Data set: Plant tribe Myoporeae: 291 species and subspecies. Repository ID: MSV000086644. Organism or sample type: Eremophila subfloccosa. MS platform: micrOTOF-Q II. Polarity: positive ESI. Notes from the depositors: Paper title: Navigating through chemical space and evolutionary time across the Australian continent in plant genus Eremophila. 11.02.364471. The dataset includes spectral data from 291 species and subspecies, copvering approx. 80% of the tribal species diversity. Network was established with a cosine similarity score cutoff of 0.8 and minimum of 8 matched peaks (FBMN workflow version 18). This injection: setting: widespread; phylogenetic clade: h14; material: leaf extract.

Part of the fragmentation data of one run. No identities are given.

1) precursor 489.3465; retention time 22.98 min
155.142 | 13
161.097 | 9
191.067 | 18
205.085 | 100
206.089 | 17
215.141 | 15
219.101 | 16
299.199 | 22
317.208 | 22
318.219 | 8

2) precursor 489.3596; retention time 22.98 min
155.143 | 10
191.071 | 13
205.086 | 100
206.087 | 16
215.142 | 16
219.102 | 9
243.177 | 7
257.187 | 6
299.199 | 15
317.208 | 17

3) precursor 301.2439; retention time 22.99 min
95.099 | 8
107.084 | 8
109.100 | 7
119.083 | 14
121.098 | 7
157.098 | 12
159.115 | 25
173.136 | 24
215.179 | 100
216.181 | 23

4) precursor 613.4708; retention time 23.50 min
121.100 | 6
137.128 | 7
147.112 | 7
185.147 | 6
333.273 | 6
335.260 | 20
337.277 | 20
595.501 | 17
596.473 | 7
613.478 | 100

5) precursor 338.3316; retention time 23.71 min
69.069 | 95
71.085 | 50
81.068 | 45
83.085 | 79
95.085 | 41
97.064 | 32
97.101 | 100
111.116 | 35
114.089 | 43
135.117 | 39

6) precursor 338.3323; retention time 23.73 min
69.069 | 78
71.085 | 50
81.070 | 46
83.084 | 100
97.064 | 32
97.100 | 77
100.075 | 36
109.100 | 34
111.115 | 34
114.091 | 39

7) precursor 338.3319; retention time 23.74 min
69.069 | 79
71.085 | 40
81.070 | 39
83.085 | 100
95.086 | 42
97.101 | 81
100.076 | 38
111.117 | 35
114.092 | 35
121.100 | 33

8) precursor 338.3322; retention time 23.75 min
69.069 | 86
71.085 | 39
81.069 | 32
83.085 | 100
95.086 | 36
97.101 | 91
100.075 | 41
114.091 | 41
121.100 | 36
135.116 | 35

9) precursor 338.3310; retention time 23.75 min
69.069 | 78
71.085 | 31
81.068 | 42
83.085 | 100
95.086 | 35
97.064 | 27
97.101 | 81
100.076 | 37
114.091 | 39
121.101 | 29

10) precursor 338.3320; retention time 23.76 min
69.069 | 85
71.084 | 37
83.084 | 100
85.101 | 35
95.085 | 49
97.100 | 89
100.077 | 33
109.101 | 29
111.117 | 33
114.089 | 41

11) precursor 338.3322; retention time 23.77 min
69.069 | 73
71.085 | 35
81.069 | 33
83.085 | 95
95.084 | 50
97.100 | 100
100.075 | 37
109.100 | 29
111.117 | 39
114.091 | 38

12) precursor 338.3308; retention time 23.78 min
69.070 | 69
71.085 | 51
81.069 | 37
83.085 | 97
95.085 | 36
97.101 | 100
100.075 | 32
109.100 | 38
111.116 | 50
114.090 | 56

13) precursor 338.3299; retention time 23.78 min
69.069 | 87
71.085 | 34
83.084 | 100
95.085 | 31
97.101 | 80
100.075 | 36
109.101 | 29
111.116 | 47
114.091 | 36
121.101 | 30

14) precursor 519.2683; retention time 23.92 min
215.140 | 30
216.143 | 11
315.086 | 100
315.213 | 6
316.081 | 23
317.083 | 6

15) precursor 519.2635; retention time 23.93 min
69.041 | 3
215.142 | 33
216.142 | 10
315.086 | 100
316.092 | 18

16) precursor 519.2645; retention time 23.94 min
215.144 | 41
216.150 | 9
315.084 | 100
316.088 | 24
317.214 | 4

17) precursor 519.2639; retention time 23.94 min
215.143 | 32
216.149 | 7
315.086 | 100
315.199 | 4
316.090 | 20

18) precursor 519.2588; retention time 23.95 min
215.141 | 40
216.147 | 10
300.075 | 3
315.085 | 100
316.089 | 18

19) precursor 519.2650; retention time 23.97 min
215.142 | 30
216.148 | 5
300.064 | 4
315.084 | 100
316.088 | 20

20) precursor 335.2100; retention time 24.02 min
159.081 | 7
161.097 | 39
162.100 | 7
173.067 | 7
187.076 | 24
189.089 | 7
191.072 | 23
205.085 | 100
206.090 | 16
219.100 | 10

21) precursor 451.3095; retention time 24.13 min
161.099 | 5
175.111 | 7
199.150 | 5
215.148 | 7
217.157 | 100
218.167 | 12
229.154 | 16
230.156 | 7
235.162 | 11
433.326 | 10

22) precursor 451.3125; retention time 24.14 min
135.086 | 4
155.076 | 5
157.110 | 5
161.137 | 5
175.109 | 5
217.158 | 100
218.161 | 13
229.157 | 11
235.167 | 19
433.317 | 4

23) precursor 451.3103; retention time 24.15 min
109.099 | 5
161.096 | 9
199.149 | 4
217.156 | 100
218.161 | 17
219.140 | 7
229.156 | 18
235.167 | 18
391.287 | 5
433.305 | 14

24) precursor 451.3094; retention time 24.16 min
118.067 | 3
147.088 | 4
161.094 | 7
217.158 | 100
218.166 | 18
229.157 | 12
235.168 | 11
236.169 | 3
433.306 | 10
434.292 | 3

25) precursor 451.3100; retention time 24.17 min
135.074 | 9
161.095 | 11
175.112 | 10
217.158 | 100
218.163 | 15
229.161 | 13
235.171 | 12
236.160 | 5
433.312 | 10
435.319 | 5

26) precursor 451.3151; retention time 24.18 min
95.047 | 6
161.095 | 10
215.143 | 6
217.156 | 100
218.161 | 17
229.157 | 6
235.165 | 9
433.312 | 7
433.370 | 7
451.318 | 48

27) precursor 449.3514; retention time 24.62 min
205.158 | 4
217.158 | 11
447.333 | 4
449.355 | 100

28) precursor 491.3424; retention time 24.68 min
215.140 | 100
216.148 | 17
255.156 | 5
271.163 | 11

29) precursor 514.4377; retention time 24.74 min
109.100 | 17
133.103 | 39
151.110 | 43
169.121 | 41
170.125 | 13
187.133 | 100
188.136 | 16
275.277 | 14
293.281 | 35
294.320 | 12

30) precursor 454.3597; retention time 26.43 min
159.115 | 6
201.162 | 100
202.175 | 16
203.181 | 25
217.158 | 12
219.170 | 7
419.325 | 22
420.335 | 9
437.347 | 29
438.346 | 7
